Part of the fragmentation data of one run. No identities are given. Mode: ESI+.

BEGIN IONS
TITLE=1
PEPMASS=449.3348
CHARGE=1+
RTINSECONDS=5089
431.435 100
291.242 52
391.324 44
142.060 43
141.150 40
290.192 34
309.191 30
289.239 24
389.363 24
419.250 24
432.432 16
149.101 14
407.162 13
413.336 12
308.235 12
179.052 12
361.367 11
377.279 11
END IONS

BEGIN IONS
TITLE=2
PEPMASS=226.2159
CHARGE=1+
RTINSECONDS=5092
166.113 100
86.122 53
208.247 50
184.121 48
209.209 24
124.077 22
167.203 18
181.062 15
199.069 14
141.100 12
185.020 12
180.082 11
156.199 9
94.038 9
165.194 6
112.021 6
87.100 5
143.182 3
END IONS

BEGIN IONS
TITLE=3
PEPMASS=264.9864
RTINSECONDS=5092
222.977 100
223.978 73
264.986 39
224.979 29
221.993 8
207.003 3
END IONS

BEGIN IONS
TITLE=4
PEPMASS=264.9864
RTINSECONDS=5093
247.305 100
133.167 34
205.130 19
219.191 13
134.147 13
223.237 12
95.014 11
189.902 8
181.064 8
207.082 7
236.193 7
155.176 7
208.928 6
229.140 6
177.095 6
222.203 6
177.952 6
149.187 6
END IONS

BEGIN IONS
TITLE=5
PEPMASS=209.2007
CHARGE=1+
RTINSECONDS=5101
191.092 100
149.128 59
163.204 46
166.145 29
181.204 10
191.957 9
168.172 4
127.011 4
97.001 4
168.921 3
173.079 3
81.030 3
100.116 3
END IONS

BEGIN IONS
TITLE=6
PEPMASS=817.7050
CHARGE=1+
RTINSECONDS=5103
183.991 100
758.788 80
799.857 46
185.057 29
186.090 13
676.675 13
774.861 9
757.764 9
800.951 8
759.706 7
677.822 6
634.623 5
694.838 5
801.807 4
645.540 3
353.299 3
781.825 3
561.468 3
END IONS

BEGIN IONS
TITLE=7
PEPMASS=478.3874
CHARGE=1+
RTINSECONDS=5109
460.504 100
461.397 72
418.714 31
420.291 30
419.424 23
462.307 21
421.313 20
436.465 19
391.367 13
443.500 12
459.650 11
262.257 9
249.210 9
337.287 9
347.252 8
308.267 8
180.148 8
368.224 8
END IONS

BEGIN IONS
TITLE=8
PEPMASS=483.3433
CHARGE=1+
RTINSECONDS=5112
465.434 100
466.452 94
423.378 84
425.374 40
474.949 35
424.331 27
441.494 25
398.231 21
329.271 21
353.306 17
409.360 17
444.938 15
343.358 15
284.959 14
401.229 13
448.390 13
437.537 12
399.390 11
END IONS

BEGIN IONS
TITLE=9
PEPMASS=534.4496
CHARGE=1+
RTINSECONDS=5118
517.453 100
516.552 75
525.815 61
474.317 58
476.478 41
475.316 29
499.345 23
448.190 22
452.508 18
498.390 16
495.011 12
492.883 10
392.905 10
318.171 9
460.341 9
153.917 8
199.246 8
477.194 8
END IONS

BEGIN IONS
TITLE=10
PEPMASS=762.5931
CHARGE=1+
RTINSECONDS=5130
184.019 100
185.048 20
719.537 19
744.762 13
621.717 11
745.803 7
185.985 6
663.616 5
702.769 4
378.381 3
506.482 3
639.744 3
720.534 2
579.629 2
END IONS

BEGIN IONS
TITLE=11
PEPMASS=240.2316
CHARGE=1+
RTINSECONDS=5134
222.134 100
180.945 81
181.982 68
180.179 28
199.075 27
182.988 20
152.149 20
198.147 18
137.119 17
208.259 17
142.140 15
223.257 13
155.031 10
154.119 9
169.091 7
141.183 7
184.075 6
206.161 6
END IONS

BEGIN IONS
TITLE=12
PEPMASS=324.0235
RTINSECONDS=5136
305.738 100
264.073 74
307.247 60
282.209 54
265.169 40
251.313 27
179.037 25
266.208 24
237.102 19
196.033 18
277.129 18
209.168 14
109.078 14
281.145 13
233.202 10
262.770 9
153.095 9
180.031 8
END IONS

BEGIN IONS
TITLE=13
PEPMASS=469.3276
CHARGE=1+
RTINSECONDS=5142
329.229 100
451.436 58
452.448 49
410.356 15
450.749 14
330.205 13
409.331 13
411.347 9
427.403 8
171.025 7
433.430 5
439.032 5
387.465 5
430.440 4
195.063 4
439.992 3
267.217 3
388.142 3
END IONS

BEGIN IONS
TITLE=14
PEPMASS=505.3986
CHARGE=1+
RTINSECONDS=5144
487.413 100
497.019 56
488.396 35
447.351 34
469.304 22
445.386 20
417.397 16
399.433 15
279.196 9
461.382 9
429.248 8
470.830 8
446.331 7
135.172 7
463.289 7
489.405 7
233.168 7
448.509 6
END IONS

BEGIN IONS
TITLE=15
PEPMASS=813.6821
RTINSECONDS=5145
183.991 100
795.799 23
754.723 14
771.609 13
755.676 12
673.726 11
753.685 6
528.449 4
728.708 4
628.583 3
756.790 3
796.637 3
691.783 2
END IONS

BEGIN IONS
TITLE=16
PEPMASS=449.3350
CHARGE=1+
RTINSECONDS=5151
431.406 100
290.180 54
291.243 41
141.103 40
308.209 39
391.232 39
389.300 32
289.154 30
309.285 29
432.229 24
86.067 20
85.064 17
335.383 13
99.071 12
100.040 11
149.069 10
337.385 10
419.439 10
END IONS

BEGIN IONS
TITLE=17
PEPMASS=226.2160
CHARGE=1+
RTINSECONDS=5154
166.078 100
208.161 81
167.194 73
86.074 66
185.025 25
209.167 21
139.123 20
153.171 18
93.903 15
180.148 15
184.111 13
124.060 11
183.202 10
98.022 9
198.249 9
181.049 9
142.095 7
191.122 6
END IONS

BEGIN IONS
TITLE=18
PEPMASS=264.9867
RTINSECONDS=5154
222.976 100
223.978 76
264.987 44
224.979 30
221.992 7
207.003 3
END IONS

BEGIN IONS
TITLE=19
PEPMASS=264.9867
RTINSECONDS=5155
247.295 100
133.145 30
132.117 23
229.232 17
181.101 13
237.137 11
111.073 9
163.199 8
187.140 8
248.245 7
151.156 7
121.087 7
211.064 7
123.099 7
137.113 7
207.151 7
191.147 7
139.026 6
END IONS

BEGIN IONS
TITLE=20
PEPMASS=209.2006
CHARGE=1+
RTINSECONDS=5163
191.156 100
149.041 57
167.050 20
167.925 14
111.144 10
181.101 7
100.122 7
166.140 6
112.088 6
139.094 6
182.231 4
135.015 3
163.160 3
137.127 3
83.107 3
END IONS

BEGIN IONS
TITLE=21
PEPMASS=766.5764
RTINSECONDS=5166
707.626 100
625.594 83
183.990 54
723.678 16
748.761 8
526.421 7
749.652 7
708.722 5
706.987 4
626.205 3
521.648 3
467.532 3
561.617 3
583.580 2
END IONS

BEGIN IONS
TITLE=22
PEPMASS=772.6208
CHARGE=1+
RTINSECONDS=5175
183.996 100
729.648 35
631.620 28
730.609 14
504.535 10
754.931 9
755.791 9
712.753 7
754.114 6
713.679 6
649.730 6
388.470 5
736.905 5
508.621 4
687.311 3
712.004 3
412.378 3
632.641 2
END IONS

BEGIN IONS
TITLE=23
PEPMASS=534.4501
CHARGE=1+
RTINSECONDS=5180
516.431 100
517.486 62
476.401 43
449.322 33
498.503 26
474.418 20
460.529 17
499.507 17
525.491 16
475.469 15
491.546 14
416.890 14
485.676 12
343.291 10
290.308 10
526.143 9
406.449 9
473.265 9
END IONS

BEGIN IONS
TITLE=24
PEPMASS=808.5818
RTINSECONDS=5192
749.649 100
625.692 22
748.672 12
750.628 10
184.086 7
537.600 4
535.694 3
549.623 2
563.698 2
END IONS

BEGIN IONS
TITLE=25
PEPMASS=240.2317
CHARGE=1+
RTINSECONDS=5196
181.153 100
222.197 70
181.952 45
180.138 32
182.777 16
134.108 14
196.235 8
194.247 7
184.104 6
133.073 6
198.121 4
206.199 4
179.064 3
124.086 3
193.186 3
140.964 2
96.935 2
82.919 2
END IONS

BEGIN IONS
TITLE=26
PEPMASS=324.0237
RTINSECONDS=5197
264.987 100
264.003 44
222.976 30
179.027 2
END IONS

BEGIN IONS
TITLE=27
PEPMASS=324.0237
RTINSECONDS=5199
306.285 100
305.265 67
307.217 40
264.086 32
282.256 29
265.000 24
179.062 24
263.229 14
210.099 12
281.109 11
287.310 11
197.163 10
250.219 9
261.292 8
152.184 7
246.193 6
224.990 6
196.098 6
END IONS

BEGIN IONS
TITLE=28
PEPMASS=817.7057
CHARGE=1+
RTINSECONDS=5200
183.937 100
758.670 97
799.813 41
185.063 31
757.713 16
774.632 14
676.588 14
800.757 12
773.647 5
186.037 5
759.557 5
732.155 5
715.653 5
581.281 4
769.622 4
693.871 3
598.705 3
562.250 3
END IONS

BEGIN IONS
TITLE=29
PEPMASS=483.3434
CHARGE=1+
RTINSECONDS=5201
465.393 100
466.417 93
423.317 39
329.209 36
475.052 29
301.257 27
343.339 22
425.434 21
409.488 19
227.214 18
424.127 18
403.481 17
447.376 15
441.311 12
399.262 11
401.239 10
421.301 10
325.208 9
END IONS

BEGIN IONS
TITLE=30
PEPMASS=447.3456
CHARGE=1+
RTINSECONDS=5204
289.131 100
141.080 89
307.208 44
85.037 28
99.070 21
149.000 10
429.445 5
140.172 3
431.261 2
167.055 2
287.313 2
END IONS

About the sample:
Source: Papio anubis
MS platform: LTQ Orbitrap Velos (Thermo Scientific)
Material: fetal cardiac tissue
Study: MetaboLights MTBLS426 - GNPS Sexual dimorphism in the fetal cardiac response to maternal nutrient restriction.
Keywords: Papio anubis
